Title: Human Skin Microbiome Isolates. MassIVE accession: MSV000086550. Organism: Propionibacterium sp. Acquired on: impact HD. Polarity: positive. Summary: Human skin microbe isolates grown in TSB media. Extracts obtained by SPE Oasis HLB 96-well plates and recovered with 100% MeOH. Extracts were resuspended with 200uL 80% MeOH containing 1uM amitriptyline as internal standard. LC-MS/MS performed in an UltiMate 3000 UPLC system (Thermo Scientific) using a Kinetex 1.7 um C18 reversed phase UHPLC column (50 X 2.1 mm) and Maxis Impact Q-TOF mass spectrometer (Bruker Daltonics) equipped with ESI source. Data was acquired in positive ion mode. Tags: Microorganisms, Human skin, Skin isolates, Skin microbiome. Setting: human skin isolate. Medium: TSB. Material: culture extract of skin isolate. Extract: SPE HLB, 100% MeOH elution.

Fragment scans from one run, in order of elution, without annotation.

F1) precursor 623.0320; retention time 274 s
x <- c(289.9301, 290.9130, 291.9248, 331.9433, 351.9503, 353.9456, 393.9623, 395.9594, 413.9699, 415.9646, 455.9813, 457.9786, 475.9886, 477.9850, 540.0037, 541.0046, 558.0144, 623.0316)
ab <- c(73, 52, 45, 112, 79, 54, 217, 45, 158, 147, 190, 62, 231, 394, 1000, 104, 336, 950)

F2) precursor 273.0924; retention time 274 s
x <- c(95.0534, 98.9443, 105.0397, 107.0566, 109.0699, 112.9621, 119.0588, 126.0010, 130.9748, 135.0546, 148.9876, 166.9992, 179.0310, 184.0538, 191.0004, 203.0013, 211.0599, 225.1310)
ab <- c(90, 115, 80, 122, 78, 107, 315, 87, 1000, 79, 524, 171, 192, 81, 96, 106, 239, 89)

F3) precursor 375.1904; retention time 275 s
x <- c(138.9956, 154.9921, 179.0309, 195.0634, 211.0601, 212.0638, 287.0971, 302.1214, 315.1302, 319.1251, 320.1279, 343.1628, 344.1662, 345.1626, 358.1868, 359.1901, 360.1872, 375.1900)
ab <- c(26, 50, 102, 51, 187, 34, 38, 76, 26, 113, 28, 746, 200, 45, 1000, 282, 64, 875)

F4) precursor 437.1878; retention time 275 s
x <- c(110.0415, 229.1371, 358.1877, 375.1907, 397.1728, 398.1768, 399.1742, 412.1751, 412.6758, 415.1844, 416.1883, 421.1836, 421.6821, 437.1874)
ab <- c(30, 22, 43, 94, 1000, 230, 35, 24, 20, 158, 46, 39, 21, 191)

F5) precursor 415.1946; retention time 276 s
x <- c(84.0471, 86.0639, 107.0563, 110.0416, 119.0576, 120.0579, 129.0744, 133.0388, 135.0540, 148.9878, 149.1077, 195.0667, 229.0567, 273.1071, 296.2470, 375.1916, 413.2801, 415.1931)
ab <- c(54, 56, 164, 110, 1000, 148, 68, 68, 66, 50, 44, 54, 42, 41, 41, 187, 59, 59)

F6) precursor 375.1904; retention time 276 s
x <- c(138.9958, 154.9922, 179.0310, 195.0636, 211.0600, 212.0637, 287.0971, 302.1214, 315.1301, 319.1251, 320.1283, 343.1628, 344.1660, 345.1629, 358.1870, 359.1902, 360.1880, 375.1904)
ab <- c(30, 53, 109, 55, 190, 31, 44, 79, 28, 102, 26, 788, 206, 46, 1000, 305, 62, 859)

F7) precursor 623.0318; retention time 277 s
x <- c(269.9229, 289.9303, 290.9142, 329.9481, 331.9425, 351.9507, 393.9633, 395.9590, 413.9695, 415.9653, 455.9826, 457.9776, 475.9891, 477.9850, 540.0031, 541.0065, 558.0144, 623.0306)
ab <- c(50, 75, 46, 42, 123, 90, 246, 42, 141, 139, 199, 70, 228, 367, 1000, 94, 316, 910)

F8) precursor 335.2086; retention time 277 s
x <- c(70.0312, 84.0462, 86.0636, 110.0410, 120.0546, 130.9757, 131.0588, 138.0381, 147.0974, 223.0277, 335.2083)
ab <- c(39, 49, 56, 115, 68, 59, 42, 37, 42, 39, 1000)

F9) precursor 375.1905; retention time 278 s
x <- c(138.9955, 154.9926, 179.0307, 194.0554, 195.0641, 211.0598, 212.0641, 287.0970, 302.1212, 315.1301, 319.1245, 343.1628, 344.1661, 345.1631, 358.1868, 359.1899, 360.1880, 375.1900)
ab <- c(36, 57, 125, 28, 55, 200, 34, 43, 80, 27, 109, 812, 220, 53, 1000, 300, 63, 834)

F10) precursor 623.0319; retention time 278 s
x <- c(269.9229, 289.9299, 331.9434, 351.9510, 353.9454, 373.9556, 393.9626, 395.9585, 413.9702, 415.9660, 455.9819, 457.9781, 475.9889, 477.9851, 540.0033, 541.0062, 558.0141, 623.0316)
ab <- c(48, 72, 118, 82, 49, 49, 222, 48, 136, 138, 202, 60, 218, 379, 1000, 92, 350, 901)

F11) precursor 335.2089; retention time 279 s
x <- c(95.0531, 110.0418, 129.0754, 130.9749, 148.9918, 167.0696, 205.0194, 333.1933, 335.2076)
ab <- c(37, 68, 41, 55, 50, 40, 43, 51, 1000)

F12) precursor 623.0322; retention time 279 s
x <- c(269.9222, 287.9352, 289.9294, 331.9431, 351.9512, 353.9460, 373.9568, 393.9629, 413.9711, 415.9654, 455.9824, 457.9778, 475.9891, 477.9847, 540.0032, 541.0059, 558.0142, 623.0313)
ab <- c(52, 52, 83, 137, 96, 55, 54, 266, 173, 131, 198, 65, 232, 388, 1000, 94, 307, 855)
